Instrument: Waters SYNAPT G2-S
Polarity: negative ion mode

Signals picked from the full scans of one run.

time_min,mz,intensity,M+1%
5.39,500.960,1.6e4,21
5.39,992.964,1.2e4,39
5.39,107.049,1.2e4,11
5.39,858.925,1.0e4,35
5.39,197.808,7.8e3,-
5.39,760.956,6.4e3,28
5.39,754.948,5.7e3,29
5.39,459.070,5.2e3,21
5.39,1112.915,4.1e3,27
5.39,199.805,3.7e3,-
5.39,906.117,3.6e3,44
5.39,880.906,3.5e3,33
5.40,506.967,2.3e4,21
5.40,208.989,6.8e3,10
5.40,195.811,5.9e3,-
5.40,352.945,5.0e3,-
5.40,385.127,4.1e3,-
5.43,252.979,3.0e4,10
5.43,528.949,7.0e3,-
5.43,626.918,6.4e3,24
5.43,366.084,5.2e3,-
5.43,724.886,4.2e3,24
5.43,522.942,3.4e3,-
5.45,269.034,4.2e3,-
5.45,662.203,4.0e3,36
5.45,470.898,3.9e3,-
5.47,372.930,1.3e4,10
5.47,430.197,5.2e3,-
5.47,426.979,3.5e3,-
5.47,270.008,3.4e3,-
5.47,309.108,3.3e3,-
5.48,409.046,8.7e3,12
5.50,627.104,3.1e4,28
5.50,649.086,1.5e4,28
5.50,262.003,5.5e3,-
5.50,256.029,5.2e3,-
5.50,467.011,4.7e3,-
5.50,215.997,4.0e3,13
5.50,394.911,3.5e3,-
5.50,791.019,3.3e3,-
5.52,769.223,2.3e4,31
5.52,213.023,1.4e4,-
5.52,441.103,1.1e4,21
5.52,431.074,6.9e3,22
5.52,554.189,6.5e3,29
5.52,889.174,6.3e3,35
5.52,613.019,5.9e3,23
5.52,175.025,5.2e3,-
5.52,769.037,4.2e3,33
5.52,911.156,3.5e3,-
5.52,609.129,3.3e3,31
5.54,271.130,3.0e4,13
5.54,515.047,5.6e3,18
5.54,278.033,5.1e3,17
5.54,317.136,4.3e3,20
5.54,699.179,4.2e3,34
5.54,310.043,3.6e3,-
5.54,635.000,3.2e3,-
5.55,566.261,7.8e3,24
5.55,520.088,4.4e3,-
5.55,278.071,3.7e3,-
5.57,371.100,2.7e4,18
5.57,423.024,6.0e3,22
5.57,153.055,4.9e3,-
5.57,295.142,3.8e3,-
5.57,325.055,3.7e3,-
5.57,231.034,3.6e3,-
5.57,301.141,3.5e3,-
5.57,462.121,3.5e3,28
5.57,491.048,3.3e3,-
5.59,383.082,2.6e4,21
5.59,261.092,1.1e4,17
5.59,216.910,3.8e3,-
5.60,156.066,1.6e4,8
5.60,531.086,4.3e3,22
5.60,276.017,3.8e3,-
5.62,306.028,8.9e3,14
5.62,561.098,5.4e3,29
5.62,186.077,4.2e3,-
5.62,395.145,4.1e3,-
5.62,608.109,3.8e3,-
5.64,305.081,4.5e3,19
5.64,391.059,3.9e3,24
5.64,365.051,3.4e3,-
5.64,468.006,3.3e3,-
5.66,722.117,2.4e4,31
5.66,343.068,2.1e4,15
5.66,421.071,1.8e4,22
5.66,206.979,1.3e4,-
5.66,578.062,1.2e4,32
5.66,463.019,5.2e3,22
5.66,774.110,4.8e3,39
5.66,438.066,4.8e3,24
5.66,346.920,3.9e3,-
5.66,637.083,3.9e3,27
5.66,271.988,3.7e3,-
5.66,348.918,3.6e3,-
5.66,541.023,3.4e3,-
5.67,465.990,1.0e4,-
5.67,195.069,6.0e3,11
5.67,332.956,4.5e3,-
5.69,651.078,1.1e4,26
5.71,435.143,7.2e3,22
5.71,423.025,4.8e3,-
5.71,160.842,4.0e3,-
5.72,132.045,1.4e4,9
5.72,197.808,1.4e4,-
5.72,1151.979,1.3e4,51
5.72,195.811,1.1e4,-
5.72,1036.936,8.4e3,35
5.72,509.087,6.7e3,24
5.72,199.805,5.8e3,-
5.72,758.196,5.4e3,38
5.74,462.970,1.8e4,20
5.74,697.964,7.9e3,34
5.74,263.023,6.5e3,14
5.74,932.959,6.1e3,42
5.74,162.839,3.7e3,-
5.77,801.941,1.5e4,32
5.77,416.044,7.6e3,17
5.77,163.040,5.7e3,13
5.77,212.023,4.9e3,-
5.77,333.950,4.2e3,-
5.77,670.131,4.1e3,31
5.77,675.133,3.5e3,30
5.79,566.947,2.0e4,22
5.79,364.049,9.1e3,-
5.79,277.120,6.1e3,16
5.79,588.929,4.8e3,-
5.79,686.898,4.1e3,-
5.79,135.045,3.9e3,-
5.80,512.106,3.4e3,-
5.80,240.052,3.3e3,-
5.82,277.039,2.8e4,12
5.82,512.033,7.5e3,-
5.82,586.186,6.5e3,26
5.82,658.079,6.5e3,31
5.82,596.072,3.2e3,-
5.84,423.086,3.1e4,19
5.84,188.093,3.0e4,10
5.84,445.131,1.3e4,21
5.84,116.035,8.4e3,-
5.84,308.044,8.2e3,9
5.84,591.143,7.7e3,37
5.84,291.019,6.5e3,15
5.84,623.182,5.9e3,26
5.84,399.177,5.4e3,-
5.84,517.038,5.3e3,23
5.84,558.068,4.7e3,-
5.84,279.055,4.0e3,-
5.84,340.139,3.9e3,-
5.84,543.037,3.3e3,-
5.86,323.075,1.9e4,-
5.86,441.050,1.5e4,20
5.86,889.056,1.1e4,40
5.86,676.044,7.3e3,23
5.86,539.017,6.1e3,25
5.86,582.087,5.4e3,26
5.86,911.039,3.9e3,-
5.86,243.034,3.8e3,-
5.86,1124.052,3.7e3,54
5.86,774.012,3.6e3,31
5.86,499.024,3.3e3,-
5.87,617.096,9.2e3,30
5.87,607.149,8.4e3,26
5.87,423.062,5.0e3,-
5.87,534.118,3.9e3,32
5.87,374.093,3.3e3,-
5.89,394.137,2.3e4,18
5.89,266.152,4.2e3,-
5.89,534.120,3.5e3,36
5.89,301.140,3.3e3,-
5.91,310.117,9.6e3,16
5.91,508.140,4.9e3,-
5.91,229.120,4.2e3,-
5.91,462.136,4.0e3,23
5.92,574.133,6.7e3,32
5.92,341.137,3.8e3,-
5.94,853.072,8.5e3,32
5.94,503.034,6.8e3,24
5.94,738.028,3.8e3,-
5.94,270.110,3.6e3,-
5.94,379.073,3.4e3,-
5.96,339.155,1.9e4,16
5.96,278.033,1.1e4,10
5.96,564.156,5.5e3,-
5.96,284.126,4.9e3,-
5.96,628.069,3.6e3,37
5.96,302.137,3.6e3,-
5.96,318.925,3.2e3,-
5.98,673.117,5.0e3,-
5.99,421.082,1.8e4,19
5.99,279.056,4.7e3,-
5.99,543.143,3.9e3,30
5.99,402.045,3.8e3,-
6.01,252.979,6.3e3,12
6.01,559.067,5.4e3,33
6.01,285.146,4.9e3,-
6.03,927.178,3.1e4,40
6.03,717.153,2.0e4,31
6.03,593.076,1.4e4,29
6.03,274.094,1.4e4,12
6.03,484.985,1.4e4,22
6.03,567.110,1.3e4,25
6.03,700.985,1.1e4,29
6.03,487.973,8.0e3,22
6.03,331.098,7.9e3,-
6.03,350.947,7.7e3,10
6.03,452.011,6.5e3,29
6.03,662.149,6.1e3,34
6.03,815.121,5.1e3,37
6.03,949.161,4.8e3,46
6.03,227.104,4.6e3,-
6.03,107.049,4.4e3,-
6.03,952.148,4.4e3,47
6.03,348.089,4.4e3,-
6.03,481.963,4.3e3,-
6.03,615.058,4.0e3,33
6.03,739.135,3.9e3,35
6.03,913.196,3.3e3,40
6.04,930.167,1.9e4,40
6.04,505.002,1.0e4,24
6.04,793.140,9.0e3,28
6.04,243.045,8.4e3,-
6.04,780.123,7.4e3,37
6.04,226.018,7.0e3,-
6.04,496.074,5.4e3,21
6.04,478.035,3.5e3,23
6.04,1165.162,3.3e3,54
6.06,629.139,1.4e4,29
6.06,274.040,8.4e3,16
6.06,1143.178,6.8e3,54
6.06,287.126,4.9e3,-
6.06,351.034,4.2e3,-
6.06,416.126,4.1e3,-
6.06,935.981,3.6e3,48
6.06,869.171,3.5e3,35
6.08,317.173,7.4e3,-
6.08,362.093,5.7e3,-
6.08,500.980,4.8e3,21
6.08,943.173,4.7e3,42
6.08,530.184,4.5e3,-
6.11,509.104,6.5e3,33
6.11,722.116,6.0e3,-
6.11,393.050,5.3e3,-
6.11,257.013,4.8e3,-
6.11,321.056,4.6e3,25
6.12,481.985,3.0e4,18
6.12,243.135,2.9e4,12
6.12,246.044,2.2e4,-
6.12,152.011,1.2e4,-
6.12,352.090,5.3e3,23
6.12,693.175,4.5e3,37
6.12,771.122,4.1e3,-
6.12,203.002,4.0e3,-
6.12,469.050,4.0e3,-
6.12,713.115,3.9e3,34
6.12,481.038,3.6e3,-
6.12,561.097,3.5e3,-
6.12,624.132,3.4e3,29
6.12,774.110,3.3e3,-
6.14,383.082,2.9e4,20
6.14,458.181,1.7e4,22
6.14,190.054,8.0e3,-
6.14,543.075,7.1e3,25
6.14,425.048,7.0e3,22
6.14,142.050,5.9e3,-
6.14,442.974,4.2e3,-
6.14,258.044,3.8e3,-
6.14,271.131,3.7e3,-
6.14,618.076,3.6e3,-
6.16,346.163,1.1e4,16
6.16,307.104,6.8e3,-
6.16,315.055,6.1e3,24
6.16,437.011,4.7e3,-
6.16,547.067,4.1e3,-
6.16,1024.377,3.3e3,-
6.16,414.039,3.3e3,-
6.18,407.984,2.6e4,16
6.18,337.108,2.1e4,13
6.18,638.138,1.8e4,31
6.18,439.093,8.7e3,-
6.18,487.031,6.9e3,-
6.18,252.037,6.4e3,-
6.18,245.013,6.3e3,-
6.18,299.125,5.8e3,-
6.18,606.094,4.8e3,47
6.18,285.110,4.4e3,-
6.18,523.095,3.9e3,-
6.19,371.099,2.6e4,18
6.19,298.003,1.0e4,-
6.19,368.974,6.1e3,-
6.19,238.075,5.3e3,-
6.19,569.125,4.9e3,30
6.19,263.061,3.5e3,-
6.19,836.965,3.2e3,-
6.21,717.016,1.7e4,33
6.21,349.109,1.0e4,19
6.21,231.033,8.3e3,16
6.21,601.091,7.5e3,26
6.21,517.012,6.2e3,-
6.21,601.973,5.6e3,-
6.21,439.023,5.1e3,21
6.21,213.023,4.9e3,-
6.21,952.011,3.7e3,-
6.21,394.028,3.5e3,-
6.21,817.163,3.2e3,-
6.23,752.042,2.8e4,28
6.23,474.049,1.4e4,23
6.23,987.036,7.2e3,52
6.23,283.131,6.7e3,-
6.23,121.029,6.7e3,-
6.23,277.003,5.2e3,-
6.23,596.136,5.1e3,46
6.23,844.175,5.0e3,-
6.24,332.045,1.9e4,14
6.24,787.069,1.7e4,30
6.24,419.067,1.2e4,18
6.24,1022.063,1.1e4,35
6.24,973.220,6.4e3,43
6.24,284.115,5.6e3,-
6.24,602.066,4.8e3,29
6.24,624.105,4.5e3,38
6.24,871.993,4.1e3,32
6.24,1057.091,3.8e3,52
6.24,713.031,3.5e3,-
6.24,938.194,3.2e3,45
6.26,293.078,2.1e4,15
6.26,366.979,2.1e4,12
6.26,725.181,1.9e4,37
6.26,195.069,1.2e4,9
6.26,391.120,9.7e3,16
6.26,636.999,5.7e3,19
6.26,563.100,5.4e3,28
6.26,162.056,3.4e3,-
6.28,324.073,1.3e4,19
6.28,494.076,1.0e4,-
6.28,180.067,6.8e3,-
6.28,259.028,6.5e3,-
6.28,459.050,5.3e3,-
6.28,229.029,5.0e3,-
6.28,507.064,3.4e3,-
6.30,943.209,1.7e4,39
6.30,437.041,1.6e4,19
6.30,908.183,1.3e4,35
6.30,327.073,6.1e3,-
6.30,319.098,5.7e3,-
6.30,717.151,5.4e3,35
6.30,344.007,4.1e3,-
6.30,359.093,4.0e3,-
6.30,466.027,3.6e3,-
6.31,501.017,2.1e4,25
6.31,757.141,1.5e4,34
6.31,509.104,8.9e3,-
6.31,722.116,8.0e3,36
6.31,345.077,7.5e3,33
6.31,766.022,6.7e3,-
6.31,454.150,4.0e3,-
6.31,567.109,3.6e3,-
6.31,927.177,3.5e3,-
6.31,523.120,3.5e3,-
6.31,577.122,3.4e3,-
6.31,553.009,3.3e3,-
6.33,771.122,1.9e4,29
6.33,485.143,1.3e4,24
6.33,957.188,1.2e4,37
6.33,155.071,1.2e4,8
6.33,237.044,1.1e4,-
6.33,815.027,6.4e3,-
6.33,456.990,6.0e3,24
6.33,613.125,5.8e3,-
6.33,539.115,5.5e3,-
6.33,741.111,4.7e3,-
6.33,785.137,4.1e3,-
6.33,521.044,3.6e3,-
6.33,801.130,3.6e3,-
6.33,168.066,3.4e3,-
6.35,409.082,2.5e4,18
6.35,425.056,2.3e4,22
6.35,426.111,1.2e4,22
6.35,113.024,7.3e3,-
6.35,122.037,6.2e3,-
6.35,285.146,5.5e3,-
6.35,218.997,4.3e3,-
6.35,639.122,4.3e3,-
6.35,693.080,4.1e3,34
6.35,445.131,3.9e3,-
6.35,220.958,3.6e3,-
6.35,898.193,3.3e3,-
6.36,137.060,2.4e4,10
6.36,375.088,2.2e4,-
6.36,283.988,1.8e4,14
6.36,465.990,1.6e4,23
6.36,627.104,1.5e4,32
6.36,829.007,1.5e4,30
6.36,780.000,1.3e4,35
6.36,175.024,1.1e4,-
6.36,709.200,1.0e4,35
6.36,578.098,9.2e3,37
6.36,798.996,9.0e3,-
